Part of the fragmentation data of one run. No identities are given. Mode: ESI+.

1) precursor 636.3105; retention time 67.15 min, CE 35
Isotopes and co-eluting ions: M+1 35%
m/z|I(rel) (%)
211.0428|9
274.1091|5
305.1541|3
315.1866|3
327.3293|2
361.2422|66
362.2834|13
387.2793|7
404.2309|19
405.3633|4
415.3543|3
490.3132|12
507.2824|100
508.3532|19
561.3600|9
562.4145|2
618.3925|2
619.3542|2

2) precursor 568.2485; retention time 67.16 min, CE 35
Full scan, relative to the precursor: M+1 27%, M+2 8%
m/z|I(rel) (%)
179.0557|25
180.9253|15
275.2410|14
277.0966|17
308.1041|100
318.2252|14
326.1165|77
403.3392|28
406.3409|23
421.3155|44
438.3043|28
439.2997|18
475.2883|19
492.2996|15
494.5604|15
549.7964|60
550.4379|91
558.3256|14

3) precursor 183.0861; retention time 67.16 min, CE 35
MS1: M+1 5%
m/z|I(rel) (%)
69.0097|4
86.9751|1
99.0206|3
110.9920|3
128.9889|12
141.9208|5
147.0066|69
164.9725|100

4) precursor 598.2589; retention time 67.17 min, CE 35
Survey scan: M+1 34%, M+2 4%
m/z|I(rel) (%)
425.4613|1
437.2564|2
566.2634|100
567.3112|26
580.3828|4
581.3926|2

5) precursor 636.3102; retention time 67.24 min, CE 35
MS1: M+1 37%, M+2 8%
m/z|I(rel) (%)
209.1099|2
211.0351|15
236.9654|4
265.2168|2
274.1640|6
305.1042|4
315.1172|5
359.4392|2
361.2224|83
386.8310|5
387.4339|11
404.2311|20
415.3504|4
439.2823|4
490.2123|12
507.2482|100
561.3417|7
618.3852|3

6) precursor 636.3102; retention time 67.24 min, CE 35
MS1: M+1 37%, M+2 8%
m/z|I(rel) (%)
209.0425|3
211.0970|10
237.1445|3
274.1742|6
303.1784|3
315.2124|5
361.1878|72
362.2828|14
387.3363|8
404.1979|19
405.2905|4
415.2211|3
489.7422|3
490.3955|10
507.2472|100
508.3616|22
561.3455|7
618.4489|3

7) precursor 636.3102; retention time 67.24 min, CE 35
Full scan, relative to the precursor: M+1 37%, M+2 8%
m/z|I(rel) (%)
210.9389|13
212.0699|6
274.0712|5
327.2934|4
361.2598|31
362.2101|64
363.2715|7
387.2729|5
388.3303|8
404.4293|9
405.2805|18
490.3943|4
491.3983|11
507.4301|33
508.3245|100
509.2916|18
562.3769|11
619.4346|5

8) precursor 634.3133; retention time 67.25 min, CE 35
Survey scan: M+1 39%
m/z|I(rel) (%)
209.0044|12
274.1512|4
297.1812|15
301.1172|4
313.1028|5
350.9675|5
358.1788|11
359.2339|66
384.2521|33
385.3405|10
386.3762|5
402.3901|23
419.3002|4
487.2300|19
488.2902|8
505.2614|100
559.4320|19
616.7149|4

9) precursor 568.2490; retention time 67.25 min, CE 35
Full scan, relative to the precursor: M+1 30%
m/z|I(rel) (%)
179.0614|22
275.2684|11
290.0804|12
308.0797|83
318.3600|13
326.0370|50
403.2452|26
406.2979|22
420.7982|14
421.4472|35
439.3013|14
475.3697|18
493.3218|9
494.8728|8
523.4528|9
549.4128|22
550.3080|100
558.7234|9

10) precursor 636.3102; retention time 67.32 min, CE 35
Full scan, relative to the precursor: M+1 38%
m/z|I(rel) (%)
209.0781|2
211.1253|11
225.1511|2
274.1307|6
297.2302|2
305.1859|2
315.1163|5
361.2134|71
387.2866|10
404.2360|16
415.3336|3
451.2961|2
489.5370|2
490.4250|9
507.2462|100
561.3859|9
618.3392|3
619.3464|2

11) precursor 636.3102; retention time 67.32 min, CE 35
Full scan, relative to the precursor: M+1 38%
m/z|I(rel) (%)
210.9970|11
237.0796|3
274.1564|3
305.3374|2
315.2592|5
327.3702|3
361.2010|67
362.3130|13
387.2612|7
404.2447|18
405.3749|3
415.3613|3
490.3084|8
507.3137|100
508.2978|19
561.3414|7
618.5014|3
619.4014|2

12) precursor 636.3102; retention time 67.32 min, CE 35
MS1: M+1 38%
m/z|I(rel) (%)
211.0427|9
212.0502|5
274.0846|4
315.1344|4
361.2303|36
362.2642|58
363.3216|6
387.3780|4
388.3513|10
404.4497|9
405.2800|16
490.5185|5
491.3628|11
507.2848|24
508.3011|100
509.3930|13
562.4391|9
619.3315|4

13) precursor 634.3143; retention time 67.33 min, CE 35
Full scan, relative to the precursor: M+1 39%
m/z|I(rel) (%)
209.0714|14
274.1077|6
297.1723|15
301.2123|6
308.9688|5
313.1363|4
358.2144|13
359.2437|80
384.2961|32
385.2511|11
386.4058|8
402.2294|28
413.3922|5
487.2878|26
488.3851|10
505.3648|100
559.4044|19
616.4559|6

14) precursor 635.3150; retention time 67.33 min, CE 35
m/z|I(rel) (%)
205.9426|6
209.1499|11
274.0917|7
297.1932|15
301.0405|6
313.0359|7
358.3290|15
359.2577|74
360.3427|19
384.2860|28
385.3010|14
386.3973|8
402.2592|29
487.2426|24
488.3530|17
505.2540|100
506.3702|29
559.4362|14

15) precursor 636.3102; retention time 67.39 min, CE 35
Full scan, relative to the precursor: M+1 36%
m/z|I(rel) (%)
211.1055|9
212.1165|5
274.1343|4
316.1940|3
328.3411|4
361.2418|27
362.2304|53
363.3315|6
388.2843|7
404.2427|8
405.2623|16
490.5156|4
491.3827|8
507.3305|19
508.3204|100
509.2801|14
562.2708|11
619.4278|5

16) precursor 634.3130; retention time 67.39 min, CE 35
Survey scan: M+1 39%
m/z|I(rel) (%)
209.1225|11
274.1957|8
297.1691|22
301.1273|5
303.1108|5
313.2075|7
358.2623|15
359.2431|82
384.3286|37
385.2833|15
386.4053|6
402.2106|27
487.2718|29
488.3820|14
504.7977|9
505.4074|100
559.3264|20
616.4555|5

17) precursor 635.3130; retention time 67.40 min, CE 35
m/z|I(rel) (%)
209.0472|12
274.0945|10
297.1135|17
301.1509|6
313.1721|6
358.4136|18
359.2891|68
360.3582|14
384.3062|26
385.2854|13
386.4016|7
402.2206|24
403.2728|9
487.2356|27
488.3562|16
505.2562|100
506.3207|28
559.4402|13

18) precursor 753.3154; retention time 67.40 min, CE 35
m/z|I(rel) (%)
475.3504|1
477.2879|11
478.4708|1
588.5151|1
604.6269|1
605.4017|22
606.4037|100
623.2568|3
624.3196|12
734.6982|2
735.5124|4

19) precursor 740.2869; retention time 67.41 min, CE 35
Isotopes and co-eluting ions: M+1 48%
m/z|I(rel) (%)
381.2080|12
478.4188|16
489.5441|13
509.9510|19
546.2387|16
577.5153|14
590.5007|15
591.6354|14
592.4323|29
609.9012|31
666.3617|29
692.4030|13
694.6022|18
696.5660|15
703.3695|15
707.9147|12
721.6808|89
722.5311|100

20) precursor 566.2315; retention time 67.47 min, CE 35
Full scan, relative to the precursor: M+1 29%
m/z|I(rel) (%)
249.1385|1
271.1036|2
272.2120|1
276.3464|1
293.1611|1
322.3853|1
342.3181|2
352.1649|2
396.2957|1
419.2589|2
425.3727|2
437.4232|1
447.3798|7
491.3187|4
504.3133|5
522.3206|100
547.9157|1
548.5496|2

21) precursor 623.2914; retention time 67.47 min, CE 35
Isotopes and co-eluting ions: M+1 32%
m/z|I(rel) (%)
252.1297|2
320.2896|1
476.2869|100
477.3578|12
494.2423|2
604.6993|1
605.4312|2

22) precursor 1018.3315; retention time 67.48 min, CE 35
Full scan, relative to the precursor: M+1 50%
m/z|I(rel) (%)
536.2520|7
542.1938|4
572.0880|19
611.2623|12
647.3566|9
673.4348|4
701.3130|6
740.2634|9
776.3911|7
802.4524|9
813.5004|6
814.3477|39
871.3788|14
888.6422|24
889.4852|100
942.2872|5
943.3276|25
1000.4176|15

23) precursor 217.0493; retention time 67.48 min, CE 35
m/z|I(rel) (%)
115.0372|2
117.0745|1
145.1085|1
157.9957|1
161.0387|8
173.0505|19
185.0407|36
189.0121|24
199.1785|1
202.0667|100

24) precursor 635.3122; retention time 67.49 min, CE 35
m/z|I(rel) (%)
209.1049|12
274.0910|7
297.2712|22
301.1389|8
313.1666|6
358.2617|17
359.2146|74
360.2965|12
384.3312|31
385.2338|19
386.2523|10
402.2631|25
403.2703|6
487.2312|35
488.3182|17
505.2475|100
506.2993|26
559.3629|18

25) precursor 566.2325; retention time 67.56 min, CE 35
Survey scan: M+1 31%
m/z|I(rel) (%)
249.1471|1
276.2886|1
322.1355|1
342.2595|2
352.2386|1
419.3135|1
425.3295|2
447.2913|8
491.3869|2
504.4015|5
522.3318|100
548.4268|1

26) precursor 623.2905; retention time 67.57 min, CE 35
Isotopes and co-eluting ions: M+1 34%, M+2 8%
m/z|I(rel) (%)
252.1732|1
320.1072|1
381.3219|1
459.3660|1
476.3081|100
477.2698|12
494.1877|2
605.2465|2

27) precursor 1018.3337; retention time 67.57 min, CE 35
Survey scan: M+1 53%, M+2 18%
m/z|I(rel) (%)
536.1549|6
542.3728|4
572.1941|12
611.3369|10
647.3650|11
701.3126|4
740.3254|6
776.2688|6
802.4073|8
813.5304|6
814.3444|30
871.4283|16
888.5021|18
889.3854|100
942.5316|4
943.3539|26
999.7070|6
1000.4440|13

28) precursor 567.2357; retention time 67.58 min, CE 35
m/z|I(rel) (%)
249.0428|1
276.2498|1
322.1226|1
342.3015|1
352.2536|1
419.2956|1
425.3160|1
447.2714|7
448.4020|2
491.2722|2
504.3929|4
505.4029|1
522.3551|100
523.3326|34

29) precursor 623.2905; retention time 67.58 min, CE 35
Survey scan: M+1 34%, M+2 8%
m/z|I(rel) (%)
252.1697|1
320.2340|1
381.2339|1
476.3654|100
477.3800|32
478.3151|3
494.2311|2
605.3724|2

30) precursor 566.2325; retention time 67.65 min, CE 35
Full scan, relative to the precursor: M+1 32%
m/z|I(rel) (%)
276.3121|1
322.2062|1
342.2878|2
419.4689|1
425.2853|2
447.2755|7
491.4288|1
504.3700|5
522.3080|100
548.3539|1

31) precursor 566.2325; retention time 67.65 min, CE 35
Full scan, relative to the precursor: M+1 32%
m/z|I(rel) (%)
276.1841|1
322.1893|1
342.2594|1
352.2299|2
396.1357|1
425.2322|2
447.2898|6
448.3911|2
491.2433|1
504.3560|3
505.4288|1
522.3611|100
523.4406|30
548.3501|1

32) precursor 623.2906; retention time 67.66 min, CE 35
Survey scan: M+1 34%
m/z|I(rel) (%)
252.0596|1
381.2567|2
476.3457|100
477.3154|37
478.3195|3
494.3792|3
605.4061|2
606.4929|1

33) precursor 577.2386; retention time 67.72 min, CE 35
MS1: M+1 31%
m/z|I(rel) (%)
363.2004|5
402.3160|8
412.2997|10
430.2479|25
441.2836|5
448.2263|31
496.3634|13
513.4879|8
514.3432|19
523.2902|8
524.3118|14
531.3293|15
541.3166|31
542.3262|36
549.3265|5
558.4910|10
559.3898|100
560.3297|32

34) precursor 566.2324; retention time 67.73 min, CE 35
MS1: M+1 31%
m/z|I(rel) (%)
276.2231|1
322.2292|1
342.3168|2
352.2502|1
396.2275|1
419.2827|2
425.4172|1
447.3085|6
448.2949|2
491.2549|2
504.3552|4
505.3464|2
522.3180|100
523.3622|32

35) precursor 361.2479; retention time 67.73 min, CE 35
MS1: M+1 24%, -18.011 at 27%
m/z|I(rel) (%)
148.1083|11
160.0956|11
161.0974|16
162.0633|70
172.1253|7
189.1178|32
193.1012|8
200.0332|11
205.1140|26
206.0847|53
207.1862|86
219.1657|7
272.2222|11
284.2355|100
298.3612|15
308.3746|13
326.2742|68
343.3095|79

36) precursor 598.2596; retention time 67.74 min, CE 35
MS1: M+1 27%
m/z|I(rel) (%)
243.1920|3
386.2711|5
418.3992|5
419.2947|48
437.3749|10
445.1838|4
451.2790|86
469.4402|14
491.2873|10
504.5161|3
505.2872|4
512.4618|4
522.1975|8
523.3128|58
548.3261|100
566.2020|71
579.4844|11
580.3553|67

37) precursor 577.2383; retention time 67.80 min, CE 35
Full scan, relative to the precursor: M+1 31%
m/z|I(rel) (%)
363.2699|5
401.3619|5
402.3280|8
412.3539|12
429.3445|8
430.2750|24
448.2325|30
496.3121|12
513.3308|9
514.3864|23
523.3423|11
524.3342|14
531.3438|13
541.2891|27
542.3654|34
549.2459|5
559.2698|100
560.3819|27

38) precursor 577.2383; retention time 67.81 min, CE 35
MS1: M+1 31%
m/z|I(rel) (%)
402.3361|8
412.3882|12
430.2775|25
431.2494|9
448.2947|29
449.2496|9
496.3483|12
513.3555|9
514.3105|22
524.3214|12
531.2947|14
532.3674|8
541.3113|24
542.3172|43
543.3101|10
559.3693|100
560.3079|59
561.4154|10

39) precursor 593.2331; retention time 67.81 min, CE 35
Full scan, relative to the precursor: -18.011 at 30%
m/z|I(rel) (%)
294.0994|13
429.3427|13
446.3794|25
447.2434|25
448.2416|14
466.3918|11
482.2105|36
512.2873|14
530.3139|17
547.4012|16
557.2527|27
558.3419|23
560.5011|91
561.5350|32
565.3834|23
574.5598|19
575.3010|100
576.3878|20

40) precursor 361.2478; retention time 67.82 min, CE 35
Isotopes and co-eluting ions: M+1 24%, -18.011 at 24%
m/z|I(rel) (%)
148.0533|14
160.0899|9
161.0599|11
162.1566|59
172.0838|8
186.0674|7
189.0915|34
193.0545|8
205.0416|26
206.0970|59
207.1453|87
233.2035|8
284.2166|100
298.3709|13
308.3492|14
325.3047|15
326.2880|65
343.3707|78

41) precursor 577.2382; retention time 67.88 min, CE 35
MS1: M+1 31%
m/z|I(rel) (%)
401.3460|5
402.3524|8
403.3787|5
412.3263|10
429.2826|7
430.2954|21
448.2729|32
496.3391|12
513.3685|9
514.3362|18
523.2726|9
524.3833|12
531.3875|13
541.3705|22
542.3151|36
549.3508|5
559.2801|100
560.3203|31

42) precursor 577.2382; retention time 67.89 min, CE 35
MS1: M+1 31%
m/z|I(rel) (%)
402.2964|8
412.2870|8
430.3078|25
431.2971|9
448.2839|32
449.2570|10
496.3040|11
513.4158|11
514.2864|21
524.2829|16
531.2532|14
532.2868|8
541.3029|23
542.3000|45
543.2747|11
559.3600|100
560.3400|60
561.3858|10

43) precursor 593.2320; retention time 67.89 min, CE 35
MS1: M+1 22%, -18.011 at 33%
m/z|I(rel) (%)
415.3381|10
423.2856|12
429.3109|10
446.1856|18
447.2238|26
448.2645|9
464.2881|9
482.4058|28
512.3916|8
530.3120|20
540.3643|9
547.1995|19
557.3271|17
558.4131|17
560.4782|20
565.4823|19
575.2354|100
576.3532|19

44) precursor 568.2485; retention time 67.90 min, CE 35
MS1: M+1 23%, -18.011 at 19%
m/z|I(rel) (%)
179.0074|5
277.2896|5
308.1346|17
326.1254|10
403.3047|7
406.4041|7
421.3810|13
438.7631|5
439.4373|9
448.2654|6
466.3212|6
493.4568|5
522.3154|8
523.3790|100
524.3887|25
549.3813|22
550.3459|44
558.5820|12

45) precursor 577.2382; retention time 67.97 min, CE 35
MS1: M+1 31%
m/z|I(rel) (%)
402.2726|10
412.3950|8
430.2724|21
448.2585|36
449.3372|10
496.3687|13
513.3696|9
514.3575|20
515.3439|9
524.3150|14
531.3504|16
532.3182|8
541.3047|22
542.3099|38
543.3916|11
559.3238|100
560.3558|64
561.3764|11

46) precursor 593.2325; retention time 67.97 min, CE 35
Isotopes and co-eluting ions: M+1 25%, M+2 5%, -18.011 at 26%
m/z|I(rel) (%)
294.0955|12
415.3422|13
429.2386|14
446.2844|21
447.2589|37
448.3175|12
464.3458|12
482.2952|38
512.2857|15
530.3264|20
547.3603|16
557.3031|26
558.3405|18
560.4940|13
565.4150|21
574.7575|39
575.3857|100
576.3203|17

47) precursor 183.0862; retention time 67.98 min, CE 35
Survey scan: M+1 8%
m/z|I(rel) (%)
69.0266|3
86.9927|1
98.9348|3
111.0278|4
128.9592|11
141.8896|4
147.0605|63
164.9819|100

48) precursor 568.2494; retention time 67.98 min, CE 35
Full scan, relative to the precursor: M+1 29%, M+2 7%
m/z|I(rel) (%)
235.1122|8
275.2239|8
277.2209|10
308.1296|49
318.2289|9
326.1884|35
403.2756|19
406.2725|14
421.4208|41
439.3878|26
475.3654|12
493.4072|16
522.4773|9
523.4044|85
524.4240|22
549.5096|46
550.3860|100
558.4576|20

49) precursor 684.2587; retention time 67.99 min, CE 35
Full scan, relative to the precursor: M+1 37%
m/z|I(rel) (%)
429.2377|27
534.3774|18
535.2618|46
536.3890|100
537.4278|18
552.5372|10
583.7599|12
602.0580|21
603.0239|12
608.1677|14
610.7588|32
620.1393|10
638.4734|11
647.7516|18
653.0621|14
665.4835|53
666.5536|39
674.6592|22

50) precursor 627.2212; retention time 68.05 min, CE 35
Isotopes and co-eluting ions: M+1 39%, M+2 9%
m/z|I(rel) (%)
443.3257|100
452.4183|6
460.0469|7
461.0810|68
488.0652|19
488.8846|52
497.3797|6
536.3460|22
563.1830|6
564.2715|17
565.4687|9
567.6624|6
581.3044|53
592.6188|16
593.4282|36
594.4814|7
608.2912|24
609.3312|40

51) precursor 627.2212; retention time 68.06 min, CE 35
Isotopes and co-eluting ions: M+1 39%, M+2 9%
m/z|I(rel) (%)
443.2523|100
444.3313|21
460.5093|16
461.1320|63
461.9869|12
488.2256|36
488.8411|69
489.8372|9
536.3588|14
564.3527|16
567.1658|11
581.3392|39
582.4620|18
592.2319|11
593.3548|40
594.4434|6
609.3616|33
610.3788|20

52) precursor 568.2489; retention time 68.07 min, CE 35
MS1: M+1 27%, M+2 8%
m/z|I(rel) (%)
275.3012|11
290.0569|11
308.1705|50
326.1409|45
403.2906|20
406.3794|13
421.2080|37
439.4471|24
475.2833|14
492.1215|14
493.3680|13
494.4888|13
522.1276|13
523.3113|42
524.4625|11
549.5239|40
550.2973|100
558.6964|34

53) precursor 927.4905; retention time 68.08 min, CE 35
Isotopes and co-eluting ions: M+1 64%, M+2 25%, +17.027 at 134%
m/z|I(rel) (%)
447.1739|17
555.5872|19
603.6663|39
635.7341|16
647.2366|15
684.3078|16
719.4257|14
743.2281|15
761.7386|28
762.7287|15
787.2891|25
794.5425|36
798.3766|52
876.3284|16
879.6949|37
890.5449|43
908.9381|100
909.6282|45

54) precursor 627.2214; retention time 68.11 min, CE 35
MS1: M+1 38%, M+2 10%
m/z|I(rel) (%)
329.1652|2
443.2648|100
459.6971|2
461.0704|62
487.4939|2
488.6834|51
497.3287|2
536.4014|5
553.6660|2
563.6014|3
564.4659|3
567.3836|4
575.3281|2
581.4493|14
591.5231|3
593.3543|7
608.3677|5
609.4132|10

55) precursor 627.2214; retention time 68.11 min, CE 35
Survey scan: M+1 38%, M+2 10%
m/z|I(rel) (%)
443.2639|100
444.3348|3
453.3799|2
460.2832|15
461.1064|82
462.1345|4
487.8521|22
488.7261|75
536.1317|4
563.5281|3
564.4109|3
565.3199|2
581.3881|15
582.4422|3
592.3298|3
593.3769|7
609.4016|7
610.3997|6

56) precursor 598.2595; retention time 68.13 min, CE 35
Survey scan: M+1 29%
m/z|I(rel) (%)
208.1082|3
231.1274|18
239.9933|3
315.0658|9
318.3079|2
359.1226|6
381.1783|3
451.3525|3
455.7331|3
456.3419|8
491.1831|4
522.2535|6
523.2050|10
548.1902|3
565.6786|13
566.3780|100
579.5323|7
580.3658|12

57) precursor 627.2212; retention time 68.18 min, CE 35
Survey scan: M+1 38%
m/z|I(rel) (%)
245.0798|1
323.1797|2
341.1033|1
443.2543|100
460.4205|10
461.1426|55
480.1838|1
488.1411|30
488.8869|41
523.3585|1
536.3273|2
552.6248|1
564.3535|2
567.4579|2
581.2601|4
593.2776|5
608.6325|3
609.4293|3

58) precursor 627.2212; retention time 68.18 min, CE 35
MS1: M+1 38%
m/z|I(rel) (%)
323.0881|2
365.2606|2
443.3227|100
444.5095|2
460.3500|10
461.0799|81
486.4474|3
487.8819|15
488.7864|74
536.3166|2
554.0156|2
564.3077|3
567.3521|2
581.4992|4
592.3791|3
593.4417|4
609.4127|5
610.3474|5

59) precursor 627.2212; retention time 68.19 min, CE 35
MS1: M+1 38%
m/z|I(rel) (%)
366.1978|4
370.0348|4
443.3566|28
444.2957|100
445.3710|9
461.0092|31
462.0708|70
463.2357|5
488.4479|12
489.5923|88
582.1778|6
583.5638|4
584.5389|4
593.6597|5
596.2629|5
610.5184|18
611.4119|17
619.4671|4

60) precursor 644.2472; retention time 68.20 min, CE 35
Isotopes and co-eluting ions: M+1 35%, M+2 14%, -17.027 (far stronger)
m/z|I(rel) (%)
283.1410|30
407.2859|23
479.3151|25
496.7860|35
514.4647|80
515.3440|74
524.4407|23
568.4700|34
584.2749|43
597.4510|21
601.7847|36
603.8678|22
608.3791|25
625.4852|100
626.3625|42
628.7077|35
635.3293|43
635.9474|24

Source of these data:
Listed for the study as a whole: Petroselinum crispum, blank sample
Instrument: LTQ-FT (Thermo Fisher Scientific)
Run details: cultivar: Paramount; tissue: root; organism: Petroselinum crispum
Dataset: LC-MS analysis of parsley
Repository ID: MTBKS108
